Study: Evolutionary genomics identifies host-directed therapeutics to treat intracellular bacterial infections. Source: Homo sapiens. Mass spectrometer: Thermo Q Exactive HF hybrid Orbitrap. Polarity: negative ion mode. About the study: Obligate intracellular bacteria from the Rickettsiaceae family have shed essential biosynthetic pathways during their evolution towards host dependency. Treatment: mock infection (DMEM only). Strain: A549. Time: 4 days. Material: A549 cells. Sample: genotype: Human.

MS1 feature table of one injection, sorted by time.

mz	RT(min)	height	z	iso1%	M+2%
323.190	1.06	1.4e5	-	-	-
180.067	1.07	8.7e5	-	-	-
253.145	1.07	7.1e5	1	18	-
187.861	1.07	6.1e5	-	-	-
144.045	1.07	4.3e5	-	-	-
189.858	1.07	4.3e5	-	-	-
263.878	1.07	3.9e5	-	-	-
265.875	1.07	3.5e5	-	-	-
233.155	1.07	3.2e5	-	-	-
201.802	1.07	2.8e5	-	-	-
148.071	1.07	2.7e5	-	-	-
106.041	1.07	2.6e5	-	-	-
249.150	1.07	2.0e5	-	-	-
185.050	1.07	1.8e5	-	-	-
142.051	1.07	1.7e5	-	-	-
239.129	1.07	1.5e5	-	-	-
277.144	1.08	7.3e5	-	-	-
155.874	1.08	6.9e5	-	-	-
333.135	1.08	6.1e5	-	-	-
323.106	1.08	4.8e5	-	-	-
115.921	1.08	4.2e5	-	-	-
166.978	1.08	3.8e5	-	-	-
157.872	1.08	3.6e5	-	-	-
100.934	1.08	3.0e5	-	-	-
185.045	1.08	2.5e5	-	-	-
350.125	1.08	1.6e5	-	-	-
233.966	1.08	1.5e5	-	-	-
154.014	1.08	1.5e5	-	-	-
127.040	1.08	1.4e5	-	-	-
241.145	1.08	1.4e5	-	-	-
130.992	1.09	3.1e5	-	-	-
66.287	1.09	2.6e5	-	-	-
66.289	1.09	1.9e5	-	-	-
92.025	1.09	1.5e5	-	-	-
269.212	1.09	1.4e5	-	-	-
185.118	1.09	1.3e5	-	-	-
215.129	1.09	1.3e5	-	-	-
68.014	1.09	1.0e5	-	-	-
178.977	1.09	7.3e5	-	-	-
135.045	1.09	5.5e5	-	-	-
231.857	1.09	5.4e5	-	-	-
301.835	1.09	4.7e5	-	-	-
325.184	1.09	3.6e5	1	15	-
204.859	1.09	2.9e5	-	-	-
216.883	1.09	2.9e5	-	-	-
199.881	1.09	2.8e5	-	-	-
245.817	1.09	2.7e5	-	-	-
251.852	1.09	2.3e5	-	-	-
211.134	1.09	1.9e5	-	-	-
303.831	1.09	1.9e5	-	-	-
90.987	1.09	1.8e5	-	-	-
203.906	1.09	1.7e5	-	-	-
128.035	1.09	1.7e5	-	-	-
186.904	1.09	1.5e5	-	-	-
210.847	1.09	1.2e5	-	-	-
239.828	1.09	1.1e5	-	-	-
111.020	1.09	1.1e5	-	-	-
168.103	1.09	1.1e5	-	-	-
352.159	1.10	5.2e5	-	-	-
286.884	1.10	4.2e5	-	-	-
381.232	1.10	3.5e5	-	-	-
236.105	1.10	2.6e5	-	-	-
288.882	1.10	2.3e5	-	-	-
221.154	1.10	2.2e5	-	-	-
193.087	1.10	2.2e5	-	-	-
233.874	1.10	1.8e5	-	-	-
182.874	1.10	1.5e5	-	-	-
193.877	1.10	1.4e5	-	-	-
181.974	1.10	1.4e5	-	-	-
431.184	1.10	1.2e5	-	-	-
273.134	1.11	7.1e5	1	18	-
329.152	1.11	5.1e5	1	18	24
278.828	1.11	5.1e5	-	-	-
210.867	1.11	4.2e5	-	-	-
533.292	1.11	3.6e5	1	31	-
222.811	1.11	3.3e5	-	-	-
187.842	1.11	3.2e5	-	-	-
280.825	1.11	3.0e5	-	-	-
181.853	1.11	2.2e5	-	-	-
407.169	1.11	2.0e5	-	-	-
215.092	1.11	2.0e5	-	-	-
116.326	1.11	1.8e5	-	-	-
116.329	1.11	1.4e5	-	-	-
212.864	1.11	1.2e5	-	-	-
289.129	1.11	1.1e5	-	-	-
257.139	1.11	1.1e5	-	-	-
228.846	1.11	1.1e5	3	64	-
611.235	1.11	1.0e5	-	-	-
218.817	1.11	1.1e6	-	-	-
220.814	1.11	1.0e6	-	-	-
311.169	1.11	6.9e5	1	18	-
171.103	1.11	4.5e5	-	-	-
197.118	1.11	2.6e5	-	-	-
226.995	1.11	2.3e5	-	-	-
91.019	1.11	2.2e5	-	-	-
121.913	1.11	1.4e5	-	-	-
523.263	1.11	1.3e5	-	-	-
209.118	1.11	1.1e5	-	-	-
259.001	1.12	2.6e5	-	-	-
291.007	1.12	2.5e5	-	-	-
353.049	1.12	2.1e5	-	-	-
144.066	1.12	1.6e5	-	-	-
373.011	1.12	1.2e5	-	-	-
155.874	1.13	5.9e5	-	-	-
402.261	1.13	3.2e5	1	18	-
157.872	1.13	3.2e5	-	-	-
211.098	1.13	2.5e5	-	-	-
239.129	1.13	2.0e5	-	-	-
453.259	1.13	1.9e5	-	-	-
273.017	1.13	1.7e5	-	-	-
183.103	1.13	1.4e5	-	-	-
407.252	1.13	1.4e5	-	-	-
227.093	1.13	1.1e5	-	-	-
375.242	1.14	1.1e6	1	20	32
299.259	1.14	9.9e5	1	20	-
426.968	1.14	2.2e5	-	-	-
345.147	1.14	1.4e5	-	-	-
80.975	1.14	4.5e5	-	-	-
297.153	1.14	2.6e5	-	-	-
127.015	1.14	2.4e5	-	-	-
333.220	1.14	1.4e5	-	-	-
313.238	1.14	1.3e5	-	-	-
127.113	1.14	1.1e5	-	-	-
229.144	1.15	4.0e5	1	16	-
94.995	1.15	3.0e5	-	-	-
187.134	1.15	2.9e5	-	-	-
213.015	1.15	2.7e5	-	-	-
285.244	1.15	2.5e5	-	-	-
241.010	1.15	2.4e5	-	-	-
425.258	1.15	2.3e5	-	-	-
91.020	1.15	2.1e5	-	-	-
193.815	1.15	1.7e5	-	-	-
307.205	1.16	9.7e5	1	18	34
351.218	1.16	9.7e5	1	22	-
68.996	1.16	7.8e5	-	-	-
339.215	1.16	4.5e5	-	-	-
201.802	1.16	3.6e5	-	-	-
387.194	1.16	3.5e5	1	35	39
176.998	1.16	3.3e5	-	-	-
329.187	1.16	2.6e5	-	-	-
432.070	1.16	2.2e5	-	-	-
215.165	1.16	2.1e5	-	-	-
149.024	1.16	2.0e5	-	-	-
434.066	1.16	2.0e5	-	-	-
117.019	1.16	1.9e5	-	-	-
201.150	1.16	1.9e5	-	-	-
369.980	1.16	1.9e5	-	-	-
396.093	1.16	1.8e5	-	-	-
317.233	1.16	1.6e5	-	-	-
334.224	1.16	1.5e5	-	-	-
67.807	1.16	1.4e5	-	-	-
323.014	1.16	1.4e5	-	-	-
119.947	1.16	1.4e5	-	-	-
166.833	1.16	1.2e5	-	-	-
333.207	1.16	1.2e5	-	-	-
67.809	1.16	1.2e5	-	-	-
417.158	1.16	1.1e5	-	-	-
398.090	1.16	1.1e5	-	-	-
128.997	1.16	1.0e5	-	-	-
125.097	1.16	1.0e5	-	-	-
199.098	1.16	6.8e5	1	10	-
197.082	1.16	4.5e5	-	-	-
269.212	1.16	3.3e5	-	-	-
163.040	1.16	3.3e5	-	-	-
169.087	1.16	2.4e5	-	-	-
257.212	1.16	2.0e5	-	-	-
160.987	1.16	1.4e5	-	-	-
241.108	1.16	1.2e5	-	-	-
299.223	1.16	1.0e5	-	-	-
255.160	1.16	1.0e5	-	-	-
173.118	1.17	9.4e5	1	11	-
311.186	1.17	7.0e5	1	21	-
273.134	1.17	2.9e5	-	-	-
371.059	1.17	2.6e5	-	-	-
209.004	1.17	2.3e5	-	-	-
94.925	1.17	2.0e5	-	-	-
213.113	1.17	1.4e5	-	-	-
213.150	1.17	1.1e5	-	-	-
106.041	1.17	1.1e5	-	-	-
164.836	1.18	1.2e6	-	-	-
61.988	1.18	1.2e6	-	-	-
132.868	1.18	6.4e5	-	-	-
134.865	1.18	4.9e5	-	-	-
126.905	1.18	4.6e5	-	-	-
285.207	1.18	3.4e5	1	25	-
92.928	1.18	3.0e5	-	-	-
158.847	1.18	2.5e5	-	-	-
259.119	1.18	2.1e5	-	-	-
136.863	1.18	1.9e5	-	-	-
243.197	1.18	1.9e5	-	-	-
136.040	1.18	1.8e5	-	-	-
82.972	1.18	1.8e5	-	-	-
108.045	1.18	1.6e5	-	-	-
255.087	1.18	1.5e5	-	-	-
136.910	1.18	1.2e5	-	-	-
201.113	1.18	1.1e5	-	-	-
255.822	1.19	9.2e5	-	-	-
397.227	1.19	8.3e5	1	21	-
479.284	1.19	3.9e5	1	24	-
371.244	1.19	1.7e5	-	-	-
